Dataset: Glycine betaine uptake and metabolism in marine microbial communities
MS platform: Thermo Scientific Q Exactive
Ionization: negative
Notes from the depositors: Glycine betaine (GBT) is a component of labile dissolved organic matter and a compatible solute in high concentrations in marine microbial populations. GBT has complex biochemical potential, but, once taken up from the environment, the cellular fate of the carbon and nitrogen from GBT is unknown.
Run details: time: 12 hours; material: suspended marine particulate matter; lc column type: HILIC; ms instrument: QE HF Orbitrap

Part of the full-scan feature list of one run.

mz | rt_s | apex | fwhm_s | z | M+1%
61.001 | 230 | 8.7e5 | 13 | - | -
87.008 | 230 | 1.5e5 | 20 | - | -
239.140 | 230 | 1.2e5 | 16 | - | -
281.248 | 230 | 1.2e5 | 34 | - | -
61.027 | 233 | 2.9e5 | 13 | - | -
357.062 | 233 | 2.5e5 | 21 | - | -
168.998 | 233 | 2.5e5 | 15 | - | -
61.017 | 234 | 8.1e5 | 5 | - | -
60.980 | 234 | 3.0e5 | 17 | - | -
99.019 | 234 | 2.9e5 | 7 | - | -
94.029 | 234 | 1.8e5 | 27 | - | -
97.039 | 234 | 1.8e5 | 20 | - | -
92.049 | 234 | 1.5e5 | 15 | - | -
72.008 | 234 | 1.5e5 | 21 | - | -
74.023 | 234 | 1.4e5 | 10 | - | -
126.904 | 234 | 7.4e5 | 11 | - | -
122.966 | 234 | 1.2e5 | 6 | - | -
171.102 | 234 | 1.1e5 | 6 | - | -
61.005 | 235 | 2.2e5 | 7 | - | -
188.939 | 236 | 1.4e5 | 7 | - | -
61.017 | 237 | 6.3e5 | 21 | - | -
114.935 | 237 | 5.8e5 | 7 | - | -
560.876 | 237 | 1.8e5 | 21 | - | -
178.026 | 238 | 1.9e5 | 30 | - | -
103.039 | 238 | 1.8e5 | 21 | - | -
145.086 | 238 | 1.2e5 | 10 | - | -
60.966 | 243 | 9.8e5 | 4 | - | -
227.864 | 243 | 1.7e5 | 7 | - | -
161.913 | 243 | 1.5e5 | 14 | - | -
114.935 | 245 | 5.8e5 | 4 | - | -
211.946 | 245 | 3.0e5 | 9 | - | -
194.075 | 245 | 1.2e5 | 20 | - | -
157.011 | 245 | 1.2e5 | 11 | - | -
168.999 | 245 | 9.0e4 | 8 | - | -
311.169 | 246 | 1.6e5 | 82 | - | -
222.874 | 246 | 1.2e5 | 5 | - | -
224.871 | 246 | 1.0e5 | 6 | - | -
248.893 | 247 | 2.0e5 | 7 | - | -
87.019 | 247 | 1.8e5 | 21 | - | -
92.049 | 248 | 1.3e5 | 12 | - | -
82.040 | 249 | 9.9e5 | 4 | - | -
210.949 | 249 | 2.8e5 | 10 | - | -
138.066 | 249 | 2.5e5 | 13 | - | -
107.024 | 249 | 2.0e5 | 19 | - | -
94.029 | 249 | 1.2e5 | 9 | - | -
122.966 | 249 | 1.0e5 | 6 | - | -
141.000 | 249 | 9.8e4 | 16 | - | -
63.991 | 249 | 2.8e5 | 14 | - | -
227.201 | 250 | 1.5e5 | 10 | - | -
61.009 | 250 | 1.4e5 | 21 | - | -
61.027 | 251 | 3.0e5 | 24 | - | -
227.863 | 252 | 1.8e5 | 8 | - | -
100.003 | 252 | 1.2e5 | 8 | - | -
130.040 | 254 | 7.6e5 | 6 | - | -
171.067 | 254 | 7.4e5 | 6 | - | -
131.035 | 254 | 6.9e5 | 5 | - | -
118.040 | 254 | 5.8e5 | 5 | - | -
121.051 | 254 | 5.1e5 | 6 | - | -
175.062 | 254 | 2.2e5 | 8 | - | -
116.029 | 254 | 1.4e5 | 8 | - | -
111.019 | 254 | 1.3e5 | 15 | - | -
72.008 | 256 | 1.6e5 | 18 | - | -
74.023 | 256 | 1.6e5 | 9 | - | -
100.039 | 256 | 1.5e5 | 7 | - | -
134.071 | 256 | 1.4e5 | 8 | - | -
281.249 | 256 | 1.1e5 | 9 | - | -
145.051 | 257 | 8.2e5 | 6 | - | -
65.013 | 257 | 5.9e5 | 4 | - | -
82.029 | 257 | 4.2e5 | 5 | - | -
99.019 | 257 | 3.0e5 | 9 | - | -
239.113 | 257 | 1.1e5 | 30 | - | -
125.034 | 257 | 9.5e4 | 7 | - | -
137.035 | 257 | 8.5e4 | 7 | - | -
88.003 | 258 | 1.7e5 | 27 | - | -
96.055 | 258 | 1.3e5 | 20 | - | -
114.935 | 259 | 7.3e5 | 19 | - | -
73.028 | 261 | 8.5e5 | 42 | - | -
227.861 | 261 | 2.2e5 | 63 | - | -
198.078 | 261 | 1.7e5 | 6 | - | -
60.869 | 262 | 6.4e5 | 14 | - | -
228.931 | 263 | 1.4e5 | 24 | - | -
63.999 | 263 | 1.3e5 | 7 | - | -
61.027 | 263 | 2.8e5 | 13 | - | -
207.087 | 263 | 1.4e5 | 21 | - | -
60.981 | 266 | 8.9e5 | 4 | - | -
89.023 | 266 | 1.1e5 | 9 | - | -
87.019 | 266 | 1.1e5 | 22 | - | -
68.013 | 269 | 7.4e5 | 6 | - | -
82.029 | 269 | 7.0e5 | 4 | - | -
111.055 | 269 | 5.4e5 | 4 | - | -
134.035 | 269 | 5.0e5 | 7 | - | -
110.035 | 269 | 4.7e5 | 5 | - | -
95.024 | 269 | 4.6e5 | 10 | - | -
65.997 | 269 | 4.6e5 | 6 | - | -
124.050 | 269 | 4.4e5 | 6 | - | -
122.035 | 269 | 4.4e5 | 13 | - | -
90.009 | 269 | 4.0e5 | 7 | - | -
138.066 | 269 | 3.8e5 | 9 | - | -
97.040 | 269 | 2.8e5 | 13 | - | -
149.046 | 269 | 2.3e5 | 22 | - | -
111.019 | 269 | 1.9e5 | 7 | - | -
92.049 | 269 | 1.8e5 | 13 | - | -
125.034 | 269 | 1.7e5 | 13 | - | -
227.201 | 269 | 1.6e5 | 18 | - | -
87.008 | 269 | 1.4e5 | 41 | - | -
60.947 | 271 | 4.4e5 | 52 | - | -
96.055 | 272 | 2.9e5 | 14 | - | -
216.089 | 272 | 2.5e5 | 9 | - | -
61.005 | 272 | 2.4e5 | 35 | - | -
135.067 | 272 | 2.2e5 | 10 | - | -
173.046 | 272 | 2.0e5 | 7 | - | -
161.046 | 272 | 1.9e5 | 22 | - | -
108.055 | 272 | 1.9e5 | 9 | - | -
174.078 | 272 | 1.6e5 | 11 | - | -
562.874 | 273 | 1.1e5 | 16 | - | -
153.687 | 273 | 7.4e4 | 10 | - | -
560.875 | 274 | 2.4e5 | 34 | - | -
325.184 | 274 | 1.3e5 | 19 | - | -
190.073 | 275 | 1.9e5 | 11 | - | -
165.077 | 275 | 1.2e5 | 8 | - | -
180.093 | 276 | 4.3e5 | 36 | - | -
138.019 | 276 | 2.2e5 | 6 | - | -
141.000 | 276 | 1.3e5 | 25 | - | -
61.002 | 277 | 8.1e5 | 4 | - | -
214.080 | 277 | 2.2e5 | 40 | - | -
213.073 | 277 | 1.8e5 | 10 | - | -
147.067 | 277 | 5.2e5 | 25 | - | -
119.024 | 277 | 1.6e5 | 17 | - | -
200.094 | 277 | 1.5e5 | 11 | - | -
188.093 | 277 | 1.3e5 | 16 | - | -
135.096 | 277 | 1.0e5 | 13 | - | -
87.044 | 279 | 4.3e5 | 79 | - | -
191.093 | 280 | 1.9e5 | 11 | - | -
60.967 | 281 | 8.9e5 | 7 | - | -
102.055 | 281 | 1.8e5 | 45 | - | -
131.070 | 281 | 1.7e5 | 21 | - | -
100.039 | 281 | 1.6e5 | 46 | - | -
178.080 | 282 | 2.2e5 | 34 | - | -
336.327 | 282 | 1.2e5 | 13 | - | -
130.040 | 284 | 9.5e5 | 12 | - | -
171.067 | 284 | 8.9e5 | 6 | - | -
157.051 | 284 | 7.8e5 | 6 | - | -
118.040 | 284 | 7.1e5 | 8 | - | -
131.035 | 284 | 6.7e5 | 8 | - | -
186.078 | 284 | 6.4e5 | 6 | - | -
134.035 | 284 | 5.4e5 | 6 | - | -
198.078 | 284 | 4.0e5 | 5 | - | -
189.077 | 284 | 3.6e5 | 9 | - | -
175.062 | 284 | 3.6e5 | 7 | - | -
172.062 | 284 | 3.5e5 | 18 | - | -
133.040 | 284 | 2.7e5 | 14 | - | -
116.024 | 284 | 2.4e5 | 8 | - | -
162.078 | 284 | 2.3e5 | 18 | - | -
225.089 | 284 | 2.2e5 | 17 | - | -
216.089 | 284 | 2.2e5 | 3 | - | -
108.055 | 284 | 2.2e5 | 9 | - | -
243.100 | 284 | 2.1e5 | 9 | - | -
183.067 | 284 | 2.0e5 | 8 | - | -
60.974 | 284 | 1.9e5 | 19 | - | -
228.088 | 284 | 1.7e5 | 8 | - | -
145.051 | 285 | 9.3e5 | 14 | - | -
121.051 | 285 | 8.5e5 | 8 | - | -
105.045 | 285 | 7.1e5 | 14 | - | -
133.051 | 285 | 6.3e5 | 7 | - | -
159.067 | 285 | 5.4e5 | 11 | - | -
136.051 | 285 | 5.3e5 | 6 | - | -
163.062 | 285 | 5.0e5 | 8 | - | -
148.051 | 285 | 4.8e5 | 10 | - | -
123.055 | 285 | 4.3e5 | 6 | - | -
150.066 | 285 | 4.0e5 | 8 | - | -
144.056 | 285 | 3.4e5 | 5 | - | -
162.066 | 285 | 3.4e5 | 10 | - | -
173.082 | 285 | 3.3e5 | 7 | - | -
177.077 | 285 | 2.9e5 | 19 | - | -
161.082 | 285 | 1.9e5 | 17 | - | -
135.066 | 285 | 1.8e5 | 5 | - | -
108.019 | 285 | 1.7e5 | 7 | - | -
92.049 | 285 | 1.1e5 | 7 | - | -
114.935 | 286 | 6.6e5 | 29 | - | -
61.017 | 287 | 6.9e5 | 10 | - | -
239.113 | 287 | 9.3e4 | 13 | - | -
164.034 | 288 | 2.5e5 | 38 | - | -
88.003 | 288 | 1.9e5 | 42 | - | -
172.957 | 288 | 1.6e5 | 23 | - | -
256.236 | 289 | 3.3e5 | 95 | - | -
311.169 | 289 | 2.2e5 | 12 | - | -
325.184 | 289 | 1.3e5 | 7 | - | -
128.034 | 289 | 1.2e5 | 12 | - | -
63.999 | 291 | 1.5e5 | 7 | - | -
72.008 | 291 | 1.7e5 | 18 | - | -
95.983 | 291 | 1.1e5 | 8 | - | -
61.005 | 292 | 4.4e5 | 5 | - | -
293.176 | 292 | 3.6e5 | 107 | - | -
92.049 | 294 | 1.8e5 | 6 | - | -
87.019 | 294 | 8.3e4 | 7 | - | -
239.140 | 295 | 1.2e5 | 9 | - | -
61.016 | 296 | 7.2e5 | 4 | - | -
60.869 | 296 | 5.5e5 | 18 | - | -
74.989 | 296 | 5.0e5 | 14 | - | -
61.027 | 296 | 3.0e5 | 29 | - | -
94.997 | 296 | 1.8e5 | 10 | - | -
167.057 | 296 | 1.0e5 | 9 | - | -
60.967 | 297 | 1.0e6 | 5 | - | -
227.860 | 297 | 1.8e5 | 15 | - | -
60.957 | 298 | 3.8e5 | 11 | - | -
132.056 | 299 | 9.6e5 | 4 | - | -
145.051 | 299 | 8.9e5 | 5 | - | -
61.017 | 299 | 8.0e5 | 13 | - | -
92.024 | 299 | 7.6e5 | 5 | - | -
65.013 | 299 | 7.2e5 | 5 | - | -
163.062 | 299 | 5.8e5 | 5 | - | -
148.051 | 299 | 5.5e5 | 7 | - | -
111.055 | 299 | 5.0e5 | 5 | - | -
120.056 | 299 | 4.6e5 | 5 | - | -
105.045 | 299 | 4.5e5 | 5 | - | -
82.029 | 299 | 4.3e5 | 6 | - | -
81.045 | 299 | 4.2e5 | 5 | - | -
123.055 | 299 | 4.0e5 | 5 | - | -
175.062 | 299 | 3.9e5 | 6 | - | -
134.035 | 299 | 3.6e5 | 5 | - | -
130.040 | 299 | 3.6e5 | 5 | - | -
131.035 | 299 | 3.4e5 | 3 | - | -
122.035 | 299 | 3.2e5 | 5 | - | -
110.035 | 299 | 2.8e5 | 4 | - | -
94.000 | 299 | 2.6e5 | 21 | - | -
114.935 | 303 | 6.1e5 | 18 | - | -
76.969 | 303 | 4.8e5 | 195 | - | -
281.248 | 303 | 1.1e5 | 21 | - | -
183.974 | 304 | 2.7e5 | 26 | - | -
560.876 | 304 | 2.0e5 | 26 | - | -
194.905 | 305 | 2.6e5 | 79 | - | -
60.976 | 305 | 2.7e5 | 30 | - | -
171.067 | 307 | 5.6e5 | 25 | - | -
162.066 | 307 | 2.5e5 | 6 | - | -
63.999 | 307 | 1.8e5 | 19 | - | -
72.008 | 307 | 1.4e5 | 7 | - | -
138.019 | 307 | 1.3e5 | 18 | - | -
284.268 | 308 | 3.4e5 | 14 | - | -
311.169 | 308 | 1.7e5 | 24 | - | -
80.010 | 309 | 1.8e5 | 120 | - | -
140.985 | 309 | 9.7e4 | 11 | - | -
115.075 | 310 | 4.3e5 | 16 | - | -
133.051 | 311 | 5.3e5 | 13 | - | -
227.858 | 311 | 1.7e5 | 6 | - | -
172.957 | 312 | 1.2e5 | 20 | - | -
95.979 | 313 | 2.5e5 | 56 | - | -
336.327 | 313 | 9.8e4 | 10 | - | -
102.055 | 314 | 1.1e5 | 7 | - | -
120.056 | 315 | 9.0e5 | 8 | - | -
130.040 | 315 | 7.2e5 | 5 | - | -
118.040 | 315 | 4.9e5 | 6 | - | -
261.096 | 315 | 4.5e5 | 28 | - | -
90.008 | 315 | 3.3e5 | 11 | - | -
198.078 | 315 | 3.0e5 | 10 | - | -
202.073 | 315 | 2.7e5 | 20 | - | -
116.024 | 315 | 1.9e5 | 17 | - | -
119.060 | 315 | 1.8e5 | 12 | - | -
188.939 | 315 | 1.7e5 | 22 | - | -
225.089 | 315 | 1.6e5 | 6 | - | -
239.106 | 315 | 1.3e5 | 11 | - | -
87.019 | 315 | 1.2e5 | 16 | - | -
145.051 | 316 | 9.0e5 | 9 | - | -
92.024 | 316 | 7.6e5 | 6 | - | -
131.035 | 316 | 6.4e5 | 5 | - | -
60.869 | 316 | 6.3e5 | 10 | - | -
105.045 | 316 | 6.2e5 | 13 | - | -
147.067 | 316 | 4.3e5 | 18 | - | -
146.071 | 316 | 3.0e5 | 17 | - | -
108.055 | 316 | 2.2e5 | 19 | - | -
123.901 | 316 | 1.3e5 | 17 | - | -
121.051 | 317 | 7.2e5 | 20 | - | -
134.046 | 317 | 5.7e5 | 8 | - | -
110.035 | 317 | 4.2e5 | 7 | - | -
107.024 | 317 | 3.9e5 | 17 | - | -
162.078 | 317 | 3.2e5 | 18 | - | -
114.018 | 317 | 3.1e5 | 8 | - | -
97.039 | 317 | 2.8e5 | 17 | - | -
74.023 | 317 | 2.5e5 | 23 | - | -
84.019 | 317 | 1.8e5 | 6 | - | -
161.082 | 317 | 1.7e5 | 9 | - | -
92.049 | 317 | 1.5e5 | 22 | - | -
137.035 | 317 | 1.4e5 | 12 | - | -
239.140 | 317 | 1.3e5 | 16 | - | -
135.030 | 317 | 1.1e5 | 7 | - | -
239.112 | 317 | 9.7e4 | 13 | - | -
114.935 | 318 | 5.8e5 | 17 | - | -
171.138 | 318 | 3.0e5 | 144 | - | -
214.080 | 318 | 2.1e5 | 37 | - | -
100.039 | 318 | 1.3e5 | 8 | - | -
61.027 | 319 | 3.2e5 | 27 | - | -
94.029 | 319 | 2.6e5 | 22 | - | -
165.077 | 319 | 1.5e5 | 11 | - | -
146.965 | 319 | 1.1e5 | 10 | - | -
110.043 | 319 | 1.1e5 | 10 | - | -
169.097 | 319 | 1.1e5 | 9 | - | -
128.034 | 319 | 9.8e4 | 12 | - | -
92.024 | 319 | 9.0e5 | 5 | - | -
163.062 | 319 | 7.5e5 | 17 | - | -
136.050 | 319 | 6.6e5 | 18 | - | -
123.055 | 319 | 4.9e5 | 13 | - | -
111.055 | 319 | 4.7e5 | 7 | - | -
186.078 | 319 | 4.7e5 | 27 | - | -
148.051 | 319 | 4.6e5 | 28 | - | -
134.035 | 319 | 4.6e5 | 9 | - | -
150.066 | 319 | 4.5e5 | 12 | - | -
124.050 | 319 | 4.4e5 | 9 | - | -
138.066 | 319 | 3.9e5 | 11 | - | -
135.066 | 319 | 2.6e5 | 28 | - | -
108.019 | 319 | 2.5e5 | 14 | - | -
216.089 | 319 | 1.8e5 | 13 | - | -
164.082 | 319 | 1.3e5 | 18 | - | -
68.013 | 320 | 7.3e5 | 13 | - | -
82.029 | 320 | 7.0e5 | 10 | - | -
81.045 | 320 | 5.7e5 | 11 | - | -
159.067 | 320 | 5.4e5 | 14 | - | -
99.019 | 320 | 4.0e5 | 9 | - | -
122.035 | 320 | 3.6e5 | 12 | - | -
96.055 | 320 | 2.5e5 | 19 | - | -
172.062 | 320 | 2.5e5 | 18 | - | -
189.077 | 320 | 2.3e5 | 28 | - | -
125.034 | 320 | 2.0e5 | 7 | - | -
161.046 | 320 | 1.9e5 | 10 | - | -
160.062 | 320 | 1.7e5 | 7 | - | -
95.024 | 323 | 4.3e5 | 13 | - | -
177.077 | 323 | 3.0e5 | 26 | - | -
123.066 | 323 | 2.9e5 | 14 | - | -
190.073 | 323 | 2.1e5 | 15 | - | -
121.040 | 323 | 2.1e5 | 16 | - | -
93.008 | 323 | 1.7e5 | 9 | - | -
135.055 | 323 | 1.5e5 | 9 | - | -
174.078 | 323 | 1.4e5 | 18 | - | -
185.082 | 323 | 1.3e5 | 11 | - | -
144.056 | 324 | 2.6e5 | 24 | - | -
187.062 | 324 | 1.5e5 | 18 | - | -
281.248 | 324 | 1.3e5 | 12 | - | -
184.062 | 324 | 1.3e5 | 15 | - | -
227.201 | 325 | 1.8e5 | 10 | - | -
134.046 | 327 | 1.0e6 | 19 | - | -
60.967 | 327 | 9.1e5 | 5 | - | -
61.017 | 329 | 8.5e5 | 6 | - | -
157.051 | 329 | 5.5e5 | 6 | - | -
146.035 | 329 | 1.7e5 | 12 | - | -
61.009 | 329 | 1.5e5 | 28 | - | -
128.034 | 329 | 1.4e5 | 8 | - | -
227.857 | 329 | 1.4e5 | 9 | - | -
87.007 | 329 | 1.4e5 | 19 | - | -
138.019 | 331 | 1.2e5 | 8 | - | -
109.040 | 333 | 4.7e5 | 15 | - | -
199.036 | 333 | 1.7e5 | 15 | - | -
61.991 | 333 | 1.4e5 | 10 | - | -
100.003 | 333 | 1.1e5 | 12 | - | -
60.869 | 335 | 8.4e5 | 18 | - | -
65.997 | 336 | 1.7e5 | 10 | - | -
61.017 | 338 | 6.7e5 | 7 | - | -
61.005 | 338 | 2.4e5 | 27 | - | -
63.999 | 338 | 1.8e5 | 9 | - | -
135.944 | 339 | 4.4e5 | 203 | - | -
146.965 | 339 | 9.6e4 | 13 | - | -
60.967 | 340 | 9.3e5 | 10 | - | -
96.976 | 340 | 1.6e5 | 134 | - | -
72.008 | 340 | 1.2e5 | 5 | - | -
96.959 | 341 | 2.4e5 | 36 | - | -
162.959 | 341 | 1.8e5 | 24 | - | -
154.086 | 341 | 1.6e5 | 82 | - | -
172.957 | 341 | 1.6e5 | 25 | - | -
96.969 | 342 | 1.2e5 | 20 | - | -
61.027 | 343 | 2.7e5 | 19 | - | -
325.184 | 343 | 1.6e5 | 21 | - | -
91.039 | 343 | 9.7e4 | 11 | - | -
239.140 | 344 | 1.4e5 | 7 | - | -
61.009 | 345 | 1.4e5 | 12 | - | -
82.040 | 345 | 1.0e6 | 5 | - | -
136.050 | 345 | 5.0e5 | 6 | - | -
172.007 | 345 | 3.6e5 | 22 | - | -
107.024 | 345 | 2.5e5 | 8 | - | -
96.055 | 345 | 2.0e5 | 8 | - | -
198.078 | 346 | 2.1e5 | 14 | - | -
172.062 | 346 | 1.6e5 | 5 | - | -
227.201 | 347 | 1.9e5 | 46 | - | -
228.932 | 347 | 1.8e5 | 17 | - | -
146.071 | 347 | 1.5e5 | 16 | - | -
227.853 | 348 | 2.4e5 | 30 | - | -
74.993 | 348 | 1.1e5 | 10 | - | -
107.037 | 350 | 1.3e5 | 8 | - | -
60.869 | 351 | 7.7e5 | 8 | - | -
80.010 | 351 | 1.8e5 | 8 | - | -
122.966 | 352 | 1.1e5 | 22 | - | -
60.980 | 353 | 6.9e5 | 4 | - | -
61.003 | 353 | 5.6e5 | 4 | - | -
164.071 | 353 | 1.2e5 | 26 | - | -
116.933 | 354 | 3.4e5 | 77 | - | -
60.979 | 355 | 2.4e5 | 14 | - | -
112.998 | 355 | 2.0e5 | 42 | - | -
164.034 | 355 | 8.3e4 | 8 | - | -
114.935 | 356 | 7.0e5 | 13 | - | -
105.045 | 357 | 5.4e5 | 6 | - | -
129.091 | 357 | 1.8e5 | 44 | - | -
60.869 | 359 | 7.4e5 | 7 | - | -
87.019 | 359 | 1.1e5 | 6 | - | -
325.184 | 359 | 1.1e5 | 16 | - | -
